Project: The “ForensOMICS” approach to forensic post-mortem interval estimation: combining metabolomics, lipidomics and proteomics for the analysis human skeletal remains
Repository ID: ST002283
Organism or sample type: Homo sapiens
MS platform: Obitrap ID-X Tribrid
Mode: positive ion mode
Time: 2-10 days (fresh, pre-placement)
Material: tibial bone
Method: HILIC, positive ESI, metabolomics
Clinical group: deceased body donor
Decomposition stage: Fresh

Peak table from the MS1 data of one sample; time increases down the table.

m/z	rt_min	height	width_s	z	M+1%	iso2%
445.2873	6.34	1.3e5	29	2	42	-
464.2985	6.34	1.3e5	8	-	-	-
467.3001	6.34	1.1e5	46	2	61	-
626.3959	6.34	9.8e4	2	-	-	-
129.1018	6.34	8.3e4	7	-	-	-
815.0750	6.34	7.6e4	4	-	-	-
713.0074	6.34	7.6e4	5	-	-	-
902.6259	6.34	7.5e4	5	-	-	-
609.3858	6.34	7.5e4	24	-	-	-
243.1444	6.34	7.5e4	4	-	-	-
102.1273	6.34	7.2e4	54	-	-	-
842.5246	6.34	7.0e4	5	-	-	-
509.3271	6.34	6.5e4	5	-	-	-
624.9556	6.34	6.4e4	4	-	-	-
864.5355	6.34	6.2e4	5	-	-	-
430.2638	6.34	6.2e4	3	-	-	-
612.4247	6.34	6.0e4	19	3	146	-
651.9830	6.34	5.8e4	8	-	-	-
866.5974	6.34	5.6e4	8	-	-	-
887.6073	6.34	5.3e4	13	-	-	-
125.0705	6.34	5.3e4	6	-	-	-
965.7148	6.34	4.9e4	17	-	-	-
564.0706	6.34	4.8e4	12	-	-	-
227.1747	6.34	4.7e4	5	-	-	-
666.1296	6.34	4.2e4	11	-	-	-
469.8614	6.34	4.2e4	17	-	-	-
950.7238	6.34	4.1e4	4	-	-	-
819.5086	6.35	1.9e5	16	2	91	-
670.0881	6.35	4.1e4	11	-	-	-
173.4606	6.36	1.8e5	2	-	-	-
533.3391	6.36	1.3e5	48	1	31	-
578.7454	6.36	4.9e4	12	-	-	-
549.2652	6.37	1.0e5	5	1	35	-
597.3793	6.38	4.8e4	30	-	-	-
412.2184	6.39	5.8e4	7	-	-	-
160.1075	6.39	4.5e4	6	-	-	-
275.9779	6.40	4.2e4	6	-	-	-
203.0145	6.42	6.2e4	7	-	-	-
565.8218	6.43	4.8e4	6	-	-	-
864.0361	6.44	9.0e4	38	-	-	-
519.0410	6.44	5.4e4	12	-	-	-
908.5605	6.44	4.4e4	5	-	-	-
246.1804	6.45	9.0e4	5	-	-	-
712.3280	6.45	5.5e4	5	-	-	-
199.1183	6.45	5.4e4	5	-	-	-
731.4566	6.46	2.9e5	42	-	-	-
582.3697	6.46	1.0e5	25	-	-	-
354.1764	6.46	4.3e4	7	-	-	-
538.3437	6.47	1.1e5	13	-	-	-
597.0450	6.47	1.1e5	7	-	-	-
173.4626	6.47	9.6e4	4	-	-	-
328.1605	6.47	9.2e4	6	-	-	-
350.1428	6.47	6.0e4	7	-	-	-
311.1339	6.47	5.8e4	7	-	-	-
669.7532	6.47	5.7e4	28	-	-	-
137.0816	6.50	6.4e4	5	-	-	-
187.1183	6.50	4.9e4	5	-	-	-
552.6848	6.51	2.2e5	34	-	-	-
626.0615	6.51	1.1e5	19	-	-	-
611.7204	6.51	9.2e4	16	-	-	-
134.0707	6.51	8.0e4	6	-	-	-
930.0757	6.51	5.3e4	19	-	-	-
568.0287	6.51	4.1e4	31	-	-	-
523.6683	6.52	1.0e5	27	-	-	-
173.4602	6.52	8.2e4	3	-	-	-
651.4536	6.52	4.3e4	13	-	-	-
797.9972	6.54	1.8e5	25	-	-	-
515.2099	6.54	1.1e5	7	-	-	-
907.5606	6.55	5.2e4	19	2	146	-
761.5469	6.56	4.8e4	17	-	-	-
240.1011	6.56	4.5e4	6	-	-	-
306.8910	6.56	4.1e4	4	-	-	-
229.1539	6.57	2.2e5	6	-	-	-
596.7108	6.57	1.6e5	34	-	-	-
640.7370	6.57	9.6e4	20	-	-	-
655.4126	6.57	8.4e4	17	-	-	-
611.0516	6.58	1.5e5	25	-	-	-
582.7040	6.58	4.9e4	5	-	-	-
156.0762	6.61	4.7e4	5	-	-	-
386.2031	6.62	5.3e4	8	-	-	-
863.5342	6.64	1.1e5	45	-	-	-
345.2306	6.64	4.1e4	19	-	-	-
199.0707	6.66	2.5e5	6	-	-	-
134.1171	6.66	1.1e5	5	-	-	-
261.1549	6.66	8.9e4	7	-	-	-
198.0867	6.66	4.9e4	6	-	-	-
627.1001	6.66	4.5e4	8	-	-	-
599.8799	6.67	1.5e5	31	-	-	-
841.5212	6.67	1.3e5	31	2	92	-
372.2589	6.67	1.3e5	6	-	-	-
328.2321	6.67	1.3e5	6	-	-	-
625.7269	6.67	1.1e5	34	-	-	-
673.4945	6.67	8.4e4	5	2	77	-
189.1228	6.67	8.2e4	5	-	-	-
533.8408	6.67	7.1e4	29	-	-	-
820.5108	6.67	7.0e4	8	-	-	-
504.3369	6.67	6.9e4	5	-	-	-
171.0759	6.67	6.2e4	7	-	-	-
668.9820	6.67	4.9e4	3	-	-	-
423.7761	6.67	4.8e4	5	-	-	-
651.4825	6.67	4.7e4	12	2	68	-
745.4716	6.67	4.6e4	5	-	-	-
582.0354	6.68	2.0e5	16	-	-	-
314.1813	6.68	2.0e5	6	-	-	-
688.4331	6.68	1.1e5	7	-	-	-
389.2571	6.68	9.4e4	90	-	-	-
140.0814	6.68	7.6e4	5	-	-	-
412.7828	6.68	6.6e4	21	-	-	-
585.4427	6.68	6.0e4	4	-	-	-
684.4278	6.68	5.6e4	6	-	-	-
142.0494	6.68	5.3e4	6	-	-	-
385.3786	6.68	5.2e4	9	-	-	-
695.5082	6.68	5.1e4	6	-	-	-
945.6496	6.68	5.0e4	17	-	-	-
539.7171	6.68	4.9e4	8	-	-	-
114.0545	6.68	4.5e4	6	-	-	-
343.1605	6.68	4.3e4	12	-	-	-
103.9552	6.68	4.3e4	11	-	-	-
607.4557	6.68	4.1e4	23	-	-	-
843.0260	6.68	4.0e4	5	-	-	-
493.8171	6.69	5.2e4	25	-	-	-
489.8056	6.71	2.2e5	33	-	-	-
428.7975	6.71	8.5e4	12	-	-	-
487.8099	6.71	4.6e4	29	-	-	-
521.7711	6.72	2.4e5	28	-	-	-
451.7888	6.72	1.2e5	19	-	-	-
302.1813	6.72	5.2e4	5	-	-	-
548.3629	6.72	5.1e4	13	-	-	-
519.7759	6.72	4.8e4	16	-	-	-
554.3919	6.72	4.5e4	16	-	-	-
757.4197	6.72	4.2e4	3	-	-	-
120.1014	6.73	1.0e5	10	-	-	-
127.0974	6.75	6.3e4	5	-	-	-
173.1279	6.75	5.7e4	6	-	-	-
245.1600	6.76	2.2e5	5	1	17	-
118.0970	6.76	9.0e4	5	-	-	-
886.0491	6.76	8.9e4	4	-	-	-
428.2131	6.76	8.5e4	9	-	-	-
651.1194	6.76	6.7e4	4	-	-	-
451.8136	6.76	5.5e4	23	-	-	-
690.9948	6.76	5.4e4	13	-	-	-
717.5210	6.76	5.3e4	11	-	-	-
519.0410	6.76	5.2e4	8	-	-	-
342.2114	6.76	4.5e4	4	-	-	-
789.6109	6.76	4.4e4	23	-	-	-
185.1278	6.76	4.4e4	6	-	-	-
760.4626	6.76	4.3e4	18	-	-	-
684.4282	6.76	4.3e4	2	-	-	-
156.1126	6.76	4.2e4	10	-	-	-
892.5397	6.76	4.1e4	6	-	-	-
410.7873	6.77	1.6e5	22	-	-	-
644.4073	6.77	9.3e4	5	-	-	-
496.8138	6.77	8.4e4	17	-	-	-
398.2027	6.77	6.2e4	5	-	-	-
510.8254	6.77	4.5e4	27	-	-	-
429.8092	6.77	4.2e4	16	-	-	-
392.7480	6.77	4.0e4	11	-	-	-
469.7992	6.78	1.8e5	32	-	-	-
509.3270	6.78	4.1e4	8	-	-	-
437.2348	6.78	4.1e4	12	-	-	-
512.8209	6.79	2.4e5	31	1	23	-
570.7110	6.79	2.4e5	22	-	-	-
173.4630	6.79	1.2e5	7	-	-	-
488.8212	6.79	5.1e4	25	-	-	-
490.8183	6.79	4.4e4	11	-	-	-
522.7734	6.79	4.3e4	26	-	-	-
495.8128	6.80	3.2e5	25	-	-	-
173.4592	6.80	2.7e5	2	-	-	-
160.1075	6.80	2.5e5	4	-	-	-
652.4096	6.80	2.3e5	64	-	-	-
114.0657	6.80	1.8e5	5	-	-	-
126.0657	6.80	1.5e5	4	-	-	-
151.0860	6.80	1.2e5	6	-	-	-
192.1377	6.80	1.1e5	47	-	-	-
144.1014	6.80	1.0e5	5	-	-	-
571.2472	6.80	9.6e4	4	-	-	-
776.4852	6.80	8.7e4	5	-	-	-
179.1172	6.80	8.2e4	6	-	-	-
553.3533	6.80	7.8e4	6	-	-	-
201.1591	6.80	5.5e4	3	-	-	-
837.0869	6.80	5.1e4	6	-	-	-
496.3029	6.80	4.8e4	11	-	-	-
103.0862	6.80	4.7e4	70	-	-	-
466.4091	6.80	4.4e4	13	-	-	-
379.2485	6.80	4.3e4	25	-	-	-
452.7882	6.80	4.3e4	4	-	-	-
125.1069	6.80	4.2e4	16	-	-	-
495.7939	6.80	4.1e4	12	-	-	-
734.3102	6.81	4.1e4	3	-	-	-
513.2688	6.82	4.1e4	4	-	-	-
495.2339	6.83	1.6e5	6	-	-	-
538.2856	6.85	1.7e5	5	-	-	-
784.4877	6.85	6.4e4	29	-	-	-
592.1443	6.85	4.6e4	4	-	-	-
564.3573	6.86	3.2e5	59	1	38	-
144.9816	6.86	2.8e5	211	-	-	-
567.0255	6.86	2.8e5	6	-	-	-
154.1081	6.86	2.7e5	3	-	-	-
608.3836	6.86	2.4e5	57	-	-	-
577.3653	6.86	1.9e5	5	2	67	-
696.4356	6.86	1.7e5	43	-	-	-
592.7520	6.86	1.6e5	2	-	-	-
578.0765	6.86	1.6e5	3	-	-	-
194.1169	6.86	1.5e5	43	-	-	-
554.0573	6.86	1.4e5	2	-	-	-
567.6942	6.86	1.4e5	2	-	-	-
371.2270	6.86	1.2e5	2	-	-	-
754.4719	6.86	1.1e5	2	-	-	-
483.8766	6.86	1.1e5	2	-	-	-
412.2184	6.86	1.0e5	5	-	-	-
636.7778	6.86	1.0e5	3	-	-	-
740.4619	6.86	1.0e5	58	1	42	-
539.3826	6.86	9.8e4	3	-	-	-
464.6329	6.86	9.6e4	4	-	-	-
583.0735	6.86	9.5e4	3	-	-	-
274.2730	6.86	9.2e4	3	-	-	-
885.5480	6.86	9.2e4	5	-	-	-
641.0712	6.86	8.7e4	3	-	-	-
865.5935	6.86	8.7e4	3	-	-	-
537.1915	6.86	8.5e4	5	-	-	-
240.1797	6.86	7.8e4	5	-	-	-
479.6422	6.86	7.7e4	5	-	-	-
269.1123	6.86	7.4e4	4	-	-	-
583.7423	6.86	7.3e4	3	-	-	-
762.0482	6.86	6.9e4	3	-	-	-
822.5699	6.86	6.8e4	3	-	-	-
540.4453	6.86	6.7e4	6	-	-	-
646.9685	6.86	6.6e4	7	-	-	-
740.0358	6.86	6.6e4	8	-	-	-
443.3395	6.86	6.6e4	3	-	-	-
585.4431	6.86	6.5e4	4	-	-	-
228.0968	6.86	6.4e4	2	-	-	-
783.5615	6.86	6.4e4	2	-	-	-
178.1220	6.86	6.2e4	27	-	-	-
673.4950	6.86	6.2e4	12	-	-	-
612.4248	6.86	6.1e4	9	-	-	-
474.2897	6.86	5.9e4	8	-	-	-
811.5096	6.86	5.6e4	5	-	-	-
651.4540	6.86	5.5e4	9	-	-	-
258.1917	6.86	5.4e4	4	-	-	-
386.2379	6.86	5.3e4	2	-	-	-
629.4692	6.86	5.3e4	35	-	-	-
929.5732	6.86	5.2e4	32	-	-	-
637.1129	6.86	5.2e4	8	-	-	-
888.1090	6.86	5.1e4	6	-	-	-
130.1617	6.86	5.0e4	6	-	-	-
272.1232	6.86	4.9e4	14	-	-	-
713.0076	6.86	4.8e4	17	-	-	-
729.5895	6.86	4.8e4	13	-	-	-
572.9319	6.86	4.8e4	35	-	-	-
685.5643	6.86	4.6e4	9	-	-	-
568.3077	6.86	4.5e4	3	-	-	-
342.2115	6.86	4.4e4	3	-	-	-
556.4404	6.86	4.3e4	19	-	-	-
186.9556	6.86	4.3e4	11	-	-	-
684.7613	6.86	4.3e4	5	-	-	-
168.1125	6.86	4.1e4	7	-	-	-
214.1543	6.87	1.3e5	5	-	-	-
127.0722	6.88	2.3e5	5	-	-	-
157.1078	6.92	8.3e4	4	-	-	-
254.1855	6.93	1.2e5	5	-	-	-
284.2059	6.93	1.1e5	36	-	-	-
761.5468	6.93	6.0e4	3	-	-	-
132.1014	6.93	5.5e4	8	-	-	-
651.4825	6.93	5.3e4	30	-	-	-
828.5137	6.93	4.5e4	6	-	-	-
226.1179	6.93	4.1e4	6	-	-	-
399.1982	6.96	6.7e4	5	-	-	-
593.0871	6.96	5.9e4	5	-	-	-
864.5352	6.96	4.1e4	12	-	-	-
741.4648	6.96	4.1e4	22	-	-	-
288.1657	6.97	1.8e5	4	-	-	-
173.4597	6.98	1.5e5	5	-	-	-
112.0501	6.98	1.3e5	4	-	-	-
203.1020	6.98	9.1e4	4	-	-	-
708.5098	6.98	8.1e4	44	-	-	-
651.9836	6.98	7.1e4	5	-	-	-
793.0623	6.98	6.7e4	16	-	-	-
262.1641	6.98	6.3e4	6	-	-	-
717.5212	6.98	5.6e4	6	2	88	-
622.3941	6.98	5.4e4	27	-	-	-
140.9588	6.98	5.2e4	4	-	-	-
430.2638	6.98	5.0e4	15	-	-	-
373.2193	6.98	4.8e4	2	-	-	-
524.7072	6.98	4.6e4	12	-	-	-
723.4586	6.98	4.5e4	11	-	-	-
162.1020	6.98	4.4e4	4	-	-	-
483.2551	6.98	4.4e4	4	-	-	-
946.1500	6.98	4.4e4	7	-	-	-
844.5842	6.98	4.3e4	15	-	-	-
286.1752	6.98	4.1e4	5	-	-	-
687.6382	7.00	6.0e4	5	-	-	-
270.1117	7.01	5.0e4	5	-	-	-
132.1127	7.02	2.2e5	4	-	-	-
177.0653	7.02	8.6e4	5	-	-	-
155.0810	7.02	4.8e4	6	-	-	-
178.1432	7.04	3.2e5	4	-	-	-
146.1171	7.04	1.3e5	5	-	-	-
144.0763	7.05	8.8e4	5	-	-	-
525.2655	7.05	6.4e4	10	-	-	-
239.1859	7.06	9.7e4	5	-	-	-
268.2011	7.06	6.0e4	5	-	-	-
312.1544	7.07	8.3e4	6	-	-	-
352.1472	7.07	5.0e4	5	-	-	-
739.5343	7.07	4.4e4	10	-	-	-
569.0673	7.07	4.2e4	10	-	-	-
275.1705	7.08	7.5e4	4	-	-	-
464.6326	7.08	5.9e4	7	-	-	-
607.4562	7.08	4.4e4	11	2	88	-
666.9194	7.11	5.6e4	4	-	-	-
124.0865	7.12	6.2e4	42	-	-	-
514.3888	7.12	6.1e4	5	-	-	-
147.1123	7.12	4.5e4	21	-	-	-
127.0861	7.13	1.1e5	6	-	-	-
138.0544	7.13	9.3e4	5	-	-	-
217.1539	7.13	6.1e4	5	-	-	-
160.1074	7.13	5.6e4	5	-	-	-
680.8032	7.13	5.5e4	5	-	-	-
226.1541	7.13	5.2e4	4	-	-	-
329.2282	7.13	5.0e4	3	-	-	-
828.5135	7.13	5.0e4	4	-	-	-
670.0454	7.13	4.3e4	3	-	-	-
908.0612	7.13	4.0e4	3	-	-	-
620.3908	7.14	4.9e4	6	-	-	-
554.3913	7.14	4.5e4	5	-	-	-
134.1170	7.16	6.1e4	4	-	-	-
659.3132	7.16	5.5e4	4	-	-	-
573.2975	7.19	4.5e4	4	-	-	-
173.1391	7.20	9.3e4	5	-	-	-
470.8106	7.22	2.6e5	19	1	11	-
410.7871	7.22	1.4e5	6	-	-	-
139.9874	7.22	1.3e5	54	-	-	-
427.8136	7.22	1.3e5	3	-	-	-
428.7975	7.22	8.8e4	6	-	-	-
425.2137	7.22	6.1e4	5	-	-	-
568.7152	7.22	5.6e4	13	-	-	-
429.8089	7.22	5.1e4	6	-	-	-
161.9690	7.22	4.4e4	61	-	-	-
412.7826	7.22	4.2e4	11	-	-	-
184.9849	7.23	2.5e5	61	-	-	-
173.4622	7.23	2.0e5	6	-	-	-
140.9952	7.23	1.0e5	14	-	-	-
186.9803	7.23	1.0e5	18	-	-	-
451.7890	7.23	9.3e4	4	-	-	-
587.7373	7.23	8.8e4	6	-	-	-
183.1122	7.23	7.3e4	4	-	-	-
308.8865	7.23	5.4e4	12	-	-	-
468.8149	7.23	5.0e4	8	-	-	-
113.0705	7.23	4.8e4	5	-	-	-
414.3205	7.23	4.5e4	4	-	-	-
686.5557	7.25	5.3e4	3	-	-	-
658.9778	7.25	4.1e4	5	-	-	-
118.0858	7.26	2.7e5	27	-	-	-
181.0251	7.26	1.3e5	4	-	-	-
143.9585	7.26	1.1e5	32	-	-	-
651.1190	7.26	5.8e4	6	-	-	-
145.9539	7.26	4.2e4	42	-	-	-
301.8875	7.27	7.5e4	24	-	-	-
872.5385	7.27	6.2e4	3	-	-	-
664.4174	7.27	5.7e4	13	-	-	-
280.8669	7.27	5.6e4	27	-	-	-
142.9907	7.27	5.5e4	20	-	-	-
183.0232	7.27	4.9e4	3	-	-	-
768.5417	7.27	4.1e4	6	-	-	-
508.6589	7.28	2.0e5	2	-	-	-
728.5858	7.28	2.0e5	2	-	-	-
731.9582	7.28	1.8e5	4	-	-	-
863.5336	7.28	1.5e5	3	-	-	-
577.8668	7.28	1.5e5	2	-	-	-
582.3700	7.28	1.3e5	2	-	-	-
702.5030	7.28	1.2e5	5	2	88	-
460.3109	7.28	1.2e5	2	-	-	-
539.3823	7.28	1.2e5	5	-	-	-
349.1825	7.28	1.1e5	5	-	-	-
813.0726	7.28	1.1e5	4	-	-	-
270.1075	7.28	9.7e4	6	-	-	-
724.5155	7.28	9.6e4	2	2	119	-
369.1765	7.28	9.6e4	13	-	-	-
622.1033	7.28	9.4e4	3	-	-	-
651.9835	7.28	9.1e4	5	-	-	-
393.2091	7.28	8.8e4	4	-	-	-
680.9902	7.28	8.8e4	4	-	-	-
332.3303	7.28	8.6e4	3	-	-	-
658.4763	7.28	8.3e4	4	-	-	-
747.0308	7.28	8.2e4	2	-	-	-
570.4565	7.28	8.1e4	2	-	-	-
793.0637	7.28	8.1e4	3	-	-	-
409.1827	7.28	8.0e4	5	-	-	-
798.4981	7.28	7.6e4	5	-	-	-
422.3833	7.28	7.0e4	4	-	-	-
732.5120	7.28	6.9e4	4	-	-	-
710.4984	7.28	6.9e4	4	-	-	-
644.4592	7.28	6.8e4	3	-	-	-
722.5014	7.28	6.7e4	6	-	-	-
585.4429	7.28	6.7e4	5	-	-	-
305.1562	7.28	6.6e4	4	-	-	-
453.2090	7.28	5.9e4	5	-	-	-
666.4701	7.28	5.9e4	3	-	-	-
437.2349	7.28	5.6e4	10	-	-	-
614.4513	7.28	5.5e4	3	-	-	-
